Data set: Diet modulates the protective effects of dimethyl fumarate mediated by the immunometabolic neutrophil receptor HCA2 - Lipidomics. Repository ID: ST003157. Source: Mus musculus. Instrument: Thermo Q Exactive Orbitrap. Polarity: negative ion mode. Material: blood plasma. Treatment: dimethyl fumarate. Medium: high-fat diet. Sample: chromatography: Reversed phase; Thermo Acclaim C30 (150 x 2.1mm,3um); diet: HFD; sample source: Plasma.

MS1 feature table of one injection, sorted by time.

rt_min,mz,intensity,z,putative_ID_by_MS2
9.91,929.539,1.4e6,1,
9.91,810.531,1.4e6,1,
9.91,908.565,1.2e6,1,
9.91,987.605,7.3e5,1,
10.01,764.525,1.0e7,1,PE 38:5; C43H76NO8P [M-H]-
10.01,709.554,6.0e6,1,
10.01,832.513,1.4e6,1,
10.01,777.541,8.3e5,-,
10.06,904.609,1.7e6,1,C50H86NO8P [M+HCOO]-
10.11,812.583,2.2e7,1,
10.11,786.567,3.1e6,1,C43H81NO9P-
10.11,752.561,2.8e6,1,
10.11,880.569,1.6e6,1,
10.11,948.556,8.3e5,1,
10.18,816.577,1.6e7,1,PC 35:2; C43H82NO8P [M+HCOO]-
10.18,790.540,3.0e6,1,PE 40:6; C45H78NO8P [M-H]-
10.18,756.556,1.9e6,1,C42H80NO8P [M-H]-
10.18,884.565,1.2e6,-,C45H84NNaO12P-
10.18,806.536,8.0e5,1,
10.23,473.400,2.9e7,1,C31H53O3-
10.23,854.593,2.3e7,1,PC 38:4; C46H84NO8P [M+HCOO]-
10.23,838.598,1.8e7,1,
10.23,722.514,1.2e7,1,C41H74NO7P [M-H]-
10.23,519.406,2.4e6,-,
10.23,664.329,2.2e6,1,
10.23,922.581,2.2e6,1,
10.23,794.571,1.9e6,1,C45H82NO8P [M-H]-
10.23,778.578,1.6e6,1,
10.23,906.584,1.5e6,1,
10.23,619.331,1.5e6,-,
10.23,790.502,1.3e6,1,
10.23,678.381,1.2e6,-,
10.23,990.568,1.1e6,1,
10.23,1522.134,9.9e5,1,
10.23,843.592,9.4e5,-,
10.28,748.530,3.3e6,1,C43H75NO7P-
10.35,1082.556,8.1e5,-,
10.41,878.593,6.2e7,1,PC 40:6; C48H84NO8P [M+HCOO]-
10.41,775.598,9.2e6,1,SM 36:1;O2; C41H83N2O6P [M+HCOO]-
10.41,946.580,4.8e6,1,
10.41,818.573,4.6e6,1,
10.41,887.566,2.9e6,1,PI 38:3; C47H85O13P [M-H]-
10.41,1612.150,1.6e6,1,
10.41,1014.568,1.6e6,1,
10.41,1712.183,1.5e6,1,
10.41,911.567,1.5e6,1,PI 40:5; C49H85O13P [M-H]-
10.41,582.511,1.4e6,-,
10.41,877.645,1.3e6,-,
10.41,1680.139,8.9e5,1,
10.41,1781.176,8.8e5,-,
10.46,778.561,4.7e7,1,
10.46,718.540,8.2e6,1,
10.46,788.582,6.1e6,1,
10.46,715.577,2.4e6,1,
10.46,846.548,2.2e6,1,
10.46,1452.858,2.0e6,1,
10.46,836.582,1.1e6,1,
10.46,864.613,1.1e6,-,
10.46,728.561,9.9e5,1,
10.46,1512.119,9.7e5,1,
10.46,914.536,8.6e5,1,
10.53,824.545,9.1e6,1,
10.53,1638.166,1.4e6,1,
10.53,815.600,1.4e6,-,
10.53,1606.122,1.2e6,1,
10.58,1538.136,3.1e6,1,
10.58,1426.842,2.4e6,1,
10.58,698.514,2.1e6,1,C39H74NO7P [M-H]-
10.65,804.577,2.5e8,1,
10.65,744.556,3.4e7,1,
10.65,1564.152,1.9e7,1,
10.65,872.564,9.1e6,1,
10.65,1632.138,5.0e6,1,
10.65,2323.720,3.0e6,1,
10.65,818.594,2.3e6,1,
10.65,866.591,1.9e6,1,
10.65,940.551,1.8e6,1,
10.65,1700.127,1.7e6,1,
10.65,2393.712,1.7e6,-,
10.65,2391.705,1.5e6,-,
10.65,766.540,1.3e6,1,
10.65,724.530,1.2e6,1,C41H76NO7P [M-H]-
10.65,950.507,9.6e5,1,
10.65,848.602,9.5e5,1,
10.65,794.545,8.7e5,1,
10.71,1590.166,2.5e6,1,
10.71,899.566,1.4e6,-,PI 39:4; C48H85O13P [M-H]-
10.71,1658.156,9.1e5,1,
10.76,1478.872,6.1e6,1,
10.76,1682.155,2.1e6,1,
10.76,827.628,1.8e6,1,SM 40:3;O2; C45H87N2O6P [M+HCOO]-
10.76,898.579,1.0e6,-,
10.76,2373.736,7.4e5,1,
10.80,1614.166,1.0e7,1,
10.80,880.606,9.2e6,1,
10.80,2425.755,2.5e6,-,
10.80,838.596,2.5e6,1,
10.80,2423.749,2.3e6,-,
10.80,790.541,2.3e6,1,
10.80,2449.764,1.2e6,1,
10.80,871.576,7.6e5,-,
10.87,854.593,6.0e8,1,PC 38:4; C46H84NO8P [M+HCOO]-
10.87,1664.184,6.6e7,1,
10.87,794.571,5.7e7,1,
10.87,2473.763,1.0e7,1,
10.87,868.606,6.2e6,1,PC 38:4; C46H84NO8P [M+CH3COO]-
10.87,800.546,2.7e6,1,
10.87,898.618,2.1e6,1,
10.87,1000.521,1.9e6,1,
10.87,844.565,1.8e6,1,
10.87,1690.199,1.7e6,1,
10.87,1810.112,9.1e5,1,
10.87,795.519,8.4e5,1,C44H77O10P [M-H]-
10.87,1678.200,8.2e5,1,
10.87,801.611,8.2e5,1,C43H85N2O6P [M+HCOO]-
10.92,922.579,1.3e7,1,C48H86NNaO12P-
10.92,1732.170,6.2e6,1,
10.92,2541.750,2.1e6,1,
10.92,864.612,1.4e6,1,
10.99,748.530,3.7e6,1,C43H76NO7P [M-H]-
10.99,1452.857,1.9e6,1,
10.99,1800.157,1.6e6,1,
10.99,833.554,7.3e5,1,
10.99,2609.735,6.9e5,1,
11.04,1777.158,8.1e5,1,
11.09,1640.182,1.1e7,1,
11.09,853.645,3.5e6,-,
11.09,1708.170,2.2e6,1,
11.09,887.564,1.4e6,1,PI 38:3; C47H85O13P [M-H]-
11.09,716.523,1.3e6,1,PE 34:1; C39H76NO8P [M-H]-
11.09,2493.755,8.4e5,1,
11.14,2425.763,2.5e6,1,
11.14,1590.168,7.8e5,-,
11.18,830.593,5.7e8,1,PC 36:2; C44H84NO8P [M+HCOO]-
11.18,1616.183,6.8e7,1,
11.18,770.571,6.4e7,1,
11.18,2401.766,1.1e7,1,
11.18,1684.171,6.7e6,1,
11.18,844.607,5.6e6,1,PC 36:2; C44H84NO8P [M+CH3COO]-
11.18,874.617,2.1e6,1,
11.18,820.563,1.9e6,1,
11.18,771.517,1.1e6,1,
11.18,1630.200,8.3e5,1,
11.23,898.579,1.2e7,1,C46H86NNaO12P-
11.23,976.524,2.5e6,1,
11.23,2469.750,2.3e6,1,
11.23,1762.114,1.4e6,1,
11.23,990.538,9.6e5,1,
11.28,2537.737,7.5e5,1,
11.33,1552.131,3.9e6,1,
11.33,1752.158,1.7e6,1,
11.33,2337.712,8.7e5,1,
11.36,766.540,3.5e7,1,
11.36,834.527,2.3e6,1,
11.36,1620.115,1.1e6,1,
11.42,966.567,3.0e6,1,
11.42,1466.873,1.7e6,1,
11.42,863.565,1.1e6,1,
11.42,834.565,7.1e5,1,
11.47,808.552,3.6e6,1,
11.47,1034.556,1.6e6,1,
11.53,471.385,1.4e6,-,
11.53,1102.543,8.7e5,1,
11.58,1498.901,1.1e6,1,
11.63,840.614,3.5e6,1,
11.63,868.607,1.4e6,1,PC 39:4; C47H86NO8P [M+HCOO]-
11.63,879.662,1.2e6,-,
11.63,762.567,7.5e5,1,
11.69,742.541,1.5e7,1,
11.69,866.630,2.5e6,1,
11.69,750.545,2.0e6,1,
11.69,1440.858,1.6e6,1,
11.69,810.528,1.6e6,1,
11.69,906.624,1.5e6,1,
11.69,1666.201,1.1e6,1,
11.69,1578.147,9.2e5,1,
11.74,880.609,9.2e7,1,
11.74,948.596,7.7e6,1,
11.74,820.588,6.2e6,1,
11.74,1716.216,3.2e6,1,
11.74,1016.584,2.7e6,1,
11.74,818.594,2.4e6,1,
11.74,1784.203,1.5e6,1,
11.74,1084.572,1.0e6,1,
11.74,894.623,9.3e5,1,
11.74,1852.190,7.9e5,1,
11.74,788.582,7.6e5,1,
11.80,856.609,3.8e7,1,PC 38:3; C46H86NO8P [M+HCOO]-
11.80,924.596,3.1e6,1,
11.80,796.587,2.8e6,1,C45H84NO8P [M-H]-
11.80,1692.216,2.3e6,1,
11.80,1760.203,1.3e6,1,
11.80,864.614,9.5e5,1,
11.80,1828.189,7.5e5,1,
11.86,774.546,7.2e6,1,
11.86,992.584,1.2e6,1,
11.86,841.647,9.3e5,1,C47H90N2O8P-
11.86,784.552,8.0e5,1,
11.86,842.534,7.3e5,1,
11.91,838.599,2.2e6,1,
